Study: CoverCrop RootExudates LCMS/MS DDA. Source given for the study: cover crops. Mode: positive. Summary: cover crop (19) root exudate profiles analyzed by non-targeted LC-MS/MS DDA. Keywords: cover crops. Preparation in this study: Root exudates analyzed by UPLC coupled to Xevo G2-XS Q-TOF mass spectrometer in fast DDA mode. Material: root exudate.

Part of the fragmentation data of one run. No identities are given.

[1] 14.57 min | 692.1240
strong (>30%): 692.1188
medium (5-30%): 679.1623 655.5948 569.9324 394.9089 434.0255 547.4318 552.1974 546.4557 156.0966

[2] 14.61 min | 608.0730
strong (>30%): 429.2887 182.9546 245.1227 524.4973 360.0172 329.1466 166.1266 233.0417 397.0722 447.2876

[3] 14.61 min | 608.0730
strong (>30%): 331.2159 297.2596 327.3404 497.2640 117.0842 152.1045 237.1069 525.3327 433.3943 258.1528

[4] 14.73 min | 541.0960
strong (>30%): 283.0598 107.0777 404.7780 245.0699 64.9829 87.0510 504.0550 513.3393

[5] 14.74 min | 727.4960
strong (>30%): 727.5041
medium (5-30%): 686.4669 687.4443 685.4280 643.4545 262.1838
weak (<5%): 643.2119 374.2851 539.0536 685.5656

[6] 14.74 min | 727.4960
strong (>30%): 727.4940 374.2984 262.1872
medium (5-30%): 262.1747 378.8745 643.4315 687.4373 441.0269 441.7967 551.9979

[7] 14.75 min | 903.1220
strong (>30%): 903.1153
medium (5-30%): 619.4080
weak (<5%): 857.7216 346.1587 649.8062 722.6063

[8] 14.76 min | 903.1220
strong (>30%): 903.1242
medium (5-30%): 862.3616 628.4233
weak (<5%): 717.8114 830.9459 679.4546 556.8629

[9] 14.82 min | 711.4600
strong (>30%): 711.4702
medium (5-30%): 287.1720 626.2538 554.4089 484.0861 679.4387 611.1682 445.8378 128.1381 226.0996

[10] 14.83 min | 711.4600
strong (>30%): 711.4664
medium (5-30%): 457.7936 609.3994 554.4112 466.2433 687.4409 550.4056 612.4066 416.0170 201.0076

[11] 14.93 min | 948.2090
strong (>30%): 948.2045
medium (5-30%): 626.4219 192.9548 724.8397 730.8160 386.0510 344.9172 630.1955 761.2276 802.0728

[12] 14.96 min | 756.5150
strong (>30%): 501.7499 671.3549 560.2787 635.8962 715.6855 385.1289 283.0399 407.3046 575.3749

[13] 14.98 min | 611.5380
strong (>30%): 137.1382 78.9565 237.1356 375.2039 528.9482 133.0726 163.1369 301.1391 404.0013

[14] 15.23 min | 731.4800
strong (>30%): 475.3192 405.3009 373.1168 650.9346 209.0810 373.0635 382.0360 249.9372

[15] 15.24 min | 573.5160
strong (>30%): 573.5186
medium (5-30%): 534.4738 533.4621 425.2238 218.0826 387.1618 278.0690 371.2190 450.3956 533.4424

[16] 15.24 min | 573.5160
strong (>30%): 533.4581
medium (5-30%): 296.1079 239.1007

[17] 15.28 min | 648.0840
strong (>30%): 614.1893 283.2618 566.9785 602.2965 271.1660 448.1347

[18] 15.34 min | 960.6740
strong (>30%): 916.9710 595.0399 432.2117 875.4435 608.2612 877.1501

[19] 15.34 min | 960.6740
strong (>30%): 960.6647
medium (5-30%): 375.2050 779.5281 686.1445 939.7354 669.1781
weak (<5%): 219.0528 359.2101 792.4672 919.9293

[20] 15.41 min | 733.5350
strong (>30%): 625.4627 648.4507 259.1234 693.5308 705.4804 598.9803 697.4117

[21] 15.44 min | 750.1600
strong (>30%): 750.1503 613.4185 280.1951
medium (5-30%): 220.9270 745.5418 386.9596 454.3295 665.3836

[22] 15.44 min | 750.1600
strong (>30%): 750.1571
medium (5-30%): 223.8802 230.0906 255.2089 667.7864 715.5618 293.9337 647.1267 373.0635 676.5004

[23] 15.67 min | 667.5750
strong (>30%): 667.5725
medium (5-30%): 584.9420 311.9042 564.3818 361.0335

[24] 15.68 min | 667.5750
strong (>30%): 375.1958 459.2361 350.3372 421.3346 396.8510 626.9908

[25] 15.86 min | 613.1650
strong (>30%): 357.0670 358.0676 356.0710
medium (5-30%): 355.0651 221.0870 355.0779 282.0482 223.0760 359.0628 283.0522

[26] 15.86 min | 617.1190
strong (>30%): 255.2317 254.2000 307.2685 389.2526 329.0361 587.2034 339.1453 360.0636 417.0472 544.2685

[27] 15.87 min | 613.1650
strong (>30%): 357.0694 356.0720
medium (5-30%): 358.0812 358.0599 222.0847 221.0820 283.0471 359.0618 284.0486 223.0779

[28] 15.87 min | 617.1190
strong (>30%): 283.2838 561.1889 243.0272 282.0493 576.9733 221.0742

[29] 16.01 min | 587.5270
strong (>30%): 587.5308 427.0833 439.0398
medium (5-30%): 115.0734 397.0058 576.5111 195.1196 532.7212 455.3169

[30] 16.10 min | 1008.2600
strong (>30%): 1006.5800 969.0059 767.9622 988.6988 923.9047 960.7034 741.9034 621.1763 711.1837 924.0148

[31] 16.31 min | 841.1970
strong (>30%): 841.1844
medium (5-30%): 545.3748 609.7815 785.5237 796.3729

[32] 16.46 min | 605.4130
strong (>30%): 605.4186
medium (5-30%): 389.2501 313.9904 594.0939 281.0539 175.1207
weak (<5%): 273.1453 453.2093

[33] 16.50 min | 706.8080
strong (>30%): 706.8159
medium (5-30%): 685.8481 581.0031 667.8411 502.2938 372.0817 385.8954 607.5578 663.4393 165.9280

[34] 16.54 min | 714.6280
strong (>30%): 714.6345
medium (5-30%): 376.3174
weak (<5%): 198.9623 607.2888 622.0397 401.0547 532.2900 363.0433 376.2979 308.0054

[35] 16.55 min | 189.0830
strong (>30%): 149.0720 106.0630 131.0597
medium (5-30%): 132.0845 109.1040 105.0434 106.0733 173.1288 149.1117 175.1003
